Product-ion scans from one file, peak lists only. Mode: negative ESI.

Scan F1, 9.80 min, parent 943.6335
943.6290 (999), 311.2954 (978), 333.2806 (461), 849.8215 (294), 818.5273 (287), 292.2467 (275), 537.3961 (264), 150.0725 (230), 78.9121 (208)

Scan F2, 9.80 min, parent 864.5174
281.2487 (999), 283.2646 (335), 744.5617 (186), 96.9694 (37), 325.9773 (24), 415.7136 (24), 147.8241 (22), 546.9127 (20), 459.7481 (20)

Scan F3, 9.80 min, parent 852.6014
96.9696 (999), 78.9588 (310), 334.2833 (225), 754.5668 (189), 333.2812 (184), 96.9604 (133), 306.2526 (115), 335.2865 (107), 305.2485 (97), 134.0673 (21), 290.7315 (21), 539.4112 (21)

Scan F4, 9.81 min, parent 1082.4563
281.2476 (999), 744.5551 (527), 283.2647 (366), 198.9181 (314), 300.8668 (275), 216.9295 (257), 966.4673 (156), 96.9696 (134), 864.5165 (124), 78.9589 (101), 318.8747 (95), 127.9010 (79), 683.0767 (78), 444.7472 (77), 859.8090 (75), 432.4404 (74), 83.0199 (67), 138.0563 (65)

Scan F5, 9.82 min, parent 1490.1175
281.2486 (999), 744.5570 (440), 283.2640 (344), 480.3104 (65), 140.0117 (20)

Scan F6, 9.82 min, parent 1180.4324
281.2498 (999), 300.8669 (739), 966.4667 (681), 216.9283 (673), 744.5594 (665), 318.8767 (624), 336.8874 (585), 198.9181 (270), 424.8182 (189), 624.3676 (182), 1126.6787 (181), 283.2640 (177), 115.9901 (168)

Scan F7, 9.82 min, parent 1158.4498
216.9281 (999), 864.5146 (925), 281.2472 (732), 198.9180 (260), 744.5566 (229), 314.9055 (193), 96.9694 (170), 283.2648 (145), 805.4185 (139), 360.7711 (120), 783.1859 (119), 470.8857 (112), 130.0497 (111), 180.0137 (101)

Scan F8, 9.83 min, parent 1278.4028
336.8866 (999), 318.8766 (931), 744.5578 (705), 281.2490 (486), 984.4777 (456), 300.8671 (346), 966.4719 (323), 327.3791 (247), 96.9696 (246), 930.9568 (240), 431.7584 (239), 419.6539 (234), 403.0744 (205), 200.0921 (199), 116.0420 (193), 136.9216 (188), 101.0720 (185), 110.0429 (181)

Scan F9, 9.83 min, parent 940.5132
281.2490 (999), 744.5566 (463), 283.2662 (298), 96.9696 (215), 755.5641 (65), 176.9355 (53), 913.8989 (50), 736.1188 (46), 542.0562 (43), 152.9953 (43), 439.1260 (40), 95.8838 (40), 531.2914 (39), 78.9588 (38)

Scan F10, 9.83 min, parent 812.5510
281.2490 (999), 283.2644 (279), 744.5583 (157), 714.5478 (95), 295.2661 (61), 267.2333 (55), 282.2519 (25)

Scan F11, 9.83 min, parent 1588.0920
281.2487 (999), 744.5569 (739), 283.2645 (263), 281.2201 (51), 999.8138 (50), 475.3277 (44), 566.9174 (44), 931.3055 (42), 332.1169 (36), 503.1320 (36), 280.9527 (34), 283.7274 (32), 306.5064 (31), 147.3418 (27), 150.6466 (26)

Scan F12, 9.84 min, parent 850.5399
333.2803 (999), 752.5633 (265), 305.2489 (153), 436.2837 (95), 334.2830 (44), 418.2747 (31), 96.9698 (24), 78.9586 (23), 753.5655 (22)

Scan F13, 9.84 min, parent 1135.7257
152.9957 (999), 253.2166 (358), 281.2489 (300), 1135.7205 (299), 78.9587 (239), 407.2209 (238), 671.4669 (126), 279.2324 (97), 435.2519 (47), 389.2099 (44), 697.4747 (39), 1027.0133 (32), 417.2400 (30), 578.0688 (29), 521.1364 (28), 227.2007 (28), 971.4874 (27), 406.9471 (27), 794.8141 (27), 581.1382 (25), 321.8527 (22), 92.0721 (21)

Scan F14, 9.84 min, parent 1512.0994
281.2487 (999), 744.5560 (363), 283.2644 (314), 1512.0901 (75), 1470.7468 (53), 1120.7859 (48), 142.6364 (48), 940.5639 (47), 244.5228 (46), 538.7661 (45), 901.5454 (44), 215.7467 (44), 146.0184 (33)

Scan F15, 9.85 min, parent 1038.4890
281.2479 (999), 744.5576 (924), 96.9698 (314), 176.9362 (280), 283.2643 (263), 194.9462 (259), 978.4807 (180), 596.6790 (155), 392.3087 (151), 85.1153 (123)

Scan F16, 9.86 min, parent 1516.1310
281.2490 (999), 770.5731 (271), 283.2632 (260), 309.2802 (240), 744.5621 (225), 1302.6764 (61), 758.5771 (57), 196.8543 (55), 340.2948 (54), 164.9470 (52), 104.6294 (45)

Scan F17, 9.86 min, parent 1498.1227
333.2811 (999), 281.2492 (914), 752.5683 (605), 744.5542 (502), 283.2643 (364), 305.2480 (120), 460.8040 (82), 1161.5691 (79), 959.5969 (75), 341.9196 (71), 240.7272 (67), 382.9940 (65)

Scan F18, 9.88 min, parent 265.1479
265.1482 (999), 96.9601 (269), 245.2251 (8), 223.8603 (7), 142.1051 (6), 60.0455 (6)

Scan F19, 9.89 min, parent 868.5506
281.2487 (999), 309.2802 (418), 770.5723 (276), 365.3429 (103), 152.9959 (98), 78.9587 (60), 781.5786 (59), 501.3350 (41), 96.9695 (37), 279.2325 (35), 337.3118 (35), 506.3253 (28), 140.0119 (24), 282.2519 (23)

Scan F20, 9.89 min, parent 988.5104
281.2489 (999), 770.5775 (453), 309.2806 (382), 96.9696 (117), 890.5342 (105), 869.7343 (74), 198.9188 (59), 233.2162 (54), 134.9563 (50), 72.9243 (49), 78.9588 (48), 95.9277 (47)

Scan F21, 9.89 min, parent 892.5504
303.2328 (999), 96.9698 (374), 311.2950 (302), 794.5743 (264), 91.0444 (74), 78.9587 (67), 736.4462 (62), 673.7698 (59), 300.7861 (51), 108.1313 (48)

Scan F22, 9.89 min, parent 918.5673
303.2333 (999), 337.3104 (581), 820.5870 (145), 262.8700 (95), 91.9100 (80), 183.0382 (76)

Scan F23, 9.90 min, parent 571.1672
473.1896 (999), 78.9589 (45), 474.1929 (43), 491.1982 (29), 414.9127 (23), 326.8231 (21), 377.3068 (21), 85.9748 (21)

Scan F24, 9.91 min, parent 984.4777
281.2495 (999), 96.9695 (260), 744.5549 (254), 283.2639 (208), 473.0804 (146), 317.3683 (143), 267.8463 (142), 198.9182 (139), 502.2298 (139), 228.1508 (130), 69.9416 (126), 90.1262 (119), 279.1101 (118)

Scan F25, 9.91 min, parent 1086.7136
96.9696 (999), 78.9587 (507), 281.2489 (228), 890.5347 (145), 216.9289 (125), 770.5724 (111), 309.2796 (63), 198.9185 (45), 802.7173 (34), 113.0932 (26), 96.0747 (23)

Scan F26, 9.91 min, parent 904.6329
96.9696 (999), 78.9586 (350), 388.2129 (54), 342.2444 (52), 433.8054 (51), 307.1399 (50), 510.3573 (49), 370.1503 (47), 141.0552 (46), 118.8353 (43), 86.0101 (40)

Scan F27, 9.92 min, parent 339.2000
339.2000 (999), 156.0791 (20), 124.0958 (19), 53.0547 (18), 52.0226 (16)

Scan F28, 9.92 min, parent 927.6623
96.9696 (999), 78.9586 (326), 815.6707 (149), 168.0442 (60), 412.2893 (34), 223.7581 (33), 278.9034 (32), 288.9118 (32)

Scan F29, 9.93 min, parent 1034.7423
988.7431 (999), 96.9696 (607), 89.0240 (587), 245.8889 (574), 361.7620 (509), 118.9783 (477), 420.1107 (450), 163.1176 (436), 181.7834 (402)

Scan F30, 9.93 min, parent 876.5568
333.2805 (999), 816.6734 (480), 168.0434 (450), 778.5766 (270), 78.9587 (247), 815.6685 (146), 331.2643 (100), 462.2976 (88), 96.9695 (48), 334.2817 (33), 169.0455 (26), 797.4319 (26), 499.8690 (25), 339.9218 (24), 339.1066 (23), 459.0270 (23), 185.9401 (21)

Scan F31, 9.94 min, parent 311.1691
311.1690 (999), 183.0122 (33), 107.9232 (6)

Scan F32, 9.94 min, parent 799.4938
283.2655 (999), 152.9961 (559), 701.5190 (419), 281.2477 (386), 78.9588 (213), 309.2830 (149), 419.2597 (147), 437.2752 (139), 445.2710 (123), 455.3553 (116), 762.1067 (108)

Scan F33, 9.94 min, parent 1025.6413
96.9696 (999), 78.9588 (364), 815.6697 (283), 927.6608 (229), 248.0194 (61), 225.0598 (55), 120.0827 (49), 71.0536 (45), 93.0074 (44)

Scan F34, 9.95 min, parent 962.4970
281.2493 (999), 96.9696 (458), 744.5579 (370), 864.5146 (272), 283.2645 (159), 78.9587 (143), 321.8044 (77)

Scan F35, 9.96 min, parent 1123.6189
96.9696 (999), 927.6568 (576), 815.6642 (195), 176.9362 (136), 78.9587 (130), 312.6932 (122), 440.0233 (119), 721.8581 (115), 401.6530 (114), 365.4519 (111), 207.9157 (100)

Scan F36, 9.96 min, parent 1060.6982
96.9696 (999), 78.9589 (409), 281.2486 (308), 216.9285 (89), 283.2620 (88), 864.5278 (83), 651.6857 (77), 933.2961 (74), 246.7291 (67), 198.9184 (66), 210.8594 (57), 303.1106 (54), 150.8537 (53)

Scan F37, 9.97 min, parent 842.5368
281.2487 (999), 305.2488 (794), 339.3275 (358), 283.2645 (301), 744.5579 (261), 152.9960 (200), 78.9588 (153), 755.5626 (132), 782.6133 (123), 279.2318 (121), 475.3220 (110), 96.9695 (84), 494.3615 (77), 337.3104 (76), 253.2175 (56), 493.3293 (53), 473.3041 (26), 140.0121 (20)

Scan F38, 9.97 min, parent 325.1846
325.1846 (999), 91.3163 (18), 183.0118 (14), 176.9130 (6)

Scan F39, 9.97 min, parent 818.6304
281.2484 (999), 758.6233 (703), 168.0431 (153), 282.2521 (152), 406.6771 (91), 536.6848 (82), 723.0186 (80), 424.2903 (78), 78.9585 (72), 106.8731 (67), 150.9080 (67)

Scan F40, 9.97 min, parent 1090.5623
96.9697 (999), 78.9587 (284), 176.9359 (220), 194.9468 (114), 894.6005 (63), 798.1185 (59), 400.2867 (59), 413.6887 (58), 990.8144 (57), 115.1029 (54), 124.8942 (53), 304.0329 (46), 315.2468 (41)

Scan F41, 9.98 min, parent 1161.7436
152.9960 (999), 1161.7314 (387), 253.2167 (332), 279.2327 (317), 281.2483 (304), 435.2512 (191), 433.2354 (177), 96.9695 (79), 407.2206 (78), 671.4690 (69), 389.2089 (44), 697.4915 (44), 864.4151 (41), 201.9984 (39), 1130.3391 (39)

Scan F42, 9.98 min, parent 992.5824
96.9697 (999), 78.9588 (380), 176.9364 (222), 194.9466 (88), 684.2402 (65), 91.1185 (59), 252.2421 (59), 117.0372 (58), 322.6539 (53), 397.3258 (52), 129.9240 (49), 141.1871 (47), 165.8469 (46), 175.1805 (45), 79.0013 (42), 72.0501 (39)

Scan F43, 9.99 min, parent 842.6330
305.2487 (999), 281.2487 (972), 283.2645 (320), 339.3271 (318), 744.5555 (296), 782.6089 (246), 152.9956 (197), 78.9588 (161), 755.5642 (146), 279.2332 (136), 253.2180 (127), 494.3620 (111), 96.9696 (97), 475.3192 (94), 337.3118 (78), 493.3288 (56), 311.2960 (31), 309.2792 (29), 405.2774 (25), 783.6243 (22), 476.3523 (21), 282.2510 (20)

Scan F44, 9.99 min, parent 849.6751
789.6530 (999), 168.0434 (861), 78.9587 (337), 305.2503 (148), 267.2104 (103), 333.2799 (98), 766.9792 (97), 540.6701 (92), 148.8940 (90), 119.9168 (82)

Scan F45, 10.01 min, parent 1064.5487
96.9696 (999), 78.9587 (353), 194.9465 (297), 176.9358 (256), 868.5876 (82), 599.4102 (59), 408.3080 (58), 104.9085 (54), 182.0400 (52)

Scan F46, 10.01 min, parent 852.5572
333.2799 (999), 306.2527 (943), 754.5706 (937), 305.2491 (831), 307.2556 (454), 428.4973 (139), 569.1187 (123), 113.0640 (117), 87.0121 (113), 781.8198 (109), 131.8995 (97), 64.9735 (86)

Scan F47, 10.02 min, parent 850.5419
305.2490 (999), 752.5629 (236), 464.3151 (129), 446.3046 (41), 306.2531 (36), 96.9697 (32), 78.9586 (25), 753.5689 (22)

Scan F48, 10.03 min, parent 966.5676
96.9696 (999), 78.9588 (340), 307.2636 (198), 176.9360 (146), 194.9465 (68), 770.5798 (66), 151.0422 (36), 448.2486 (35), 117.1478 (32), 74.9990 (28)

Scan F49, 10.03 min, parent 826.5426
281.2490 (999), 728.5636 (229), 464.3099 (62), 541.6130 (34), 282.2515 (33), 170.0225 (28), 76.1068 (28), 201.7949 (27), 78.9587 (25)

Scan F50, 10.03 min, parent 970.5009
305.2488 (999), 752.5628 (394), 96.9698 (154), 872.5254 (149), 464.3134 (121), 198.9174 (109), 216.9289 (92), 78.9587 (72)

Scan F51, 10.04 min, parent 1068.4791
305.2493 (999), 872.5244 (590), 216.9287 (459), 752.5641 (456), 96.9696 (248), 198.9177 (185), 78.9588 (75), 464.3154 (69), 850.9023 (44), 387.3205 (44), 228.8127 (42), 696.9476 (42), 881.7993 (41), 444.1698 (41), 363.1001 (38)

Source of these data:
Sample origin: Homo sapiens
Mass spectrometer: Thermo Q Exactive Orbitrap
This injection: strain: LNCaP AI; method: negative polarity, reversed-phase C18; extract: butanol-methanol (1:1); material: LNCaP AI cells; chromatography: Reversed phase; Acquity CSH C18 (100 x 2.1mm, 1.7um)
Project: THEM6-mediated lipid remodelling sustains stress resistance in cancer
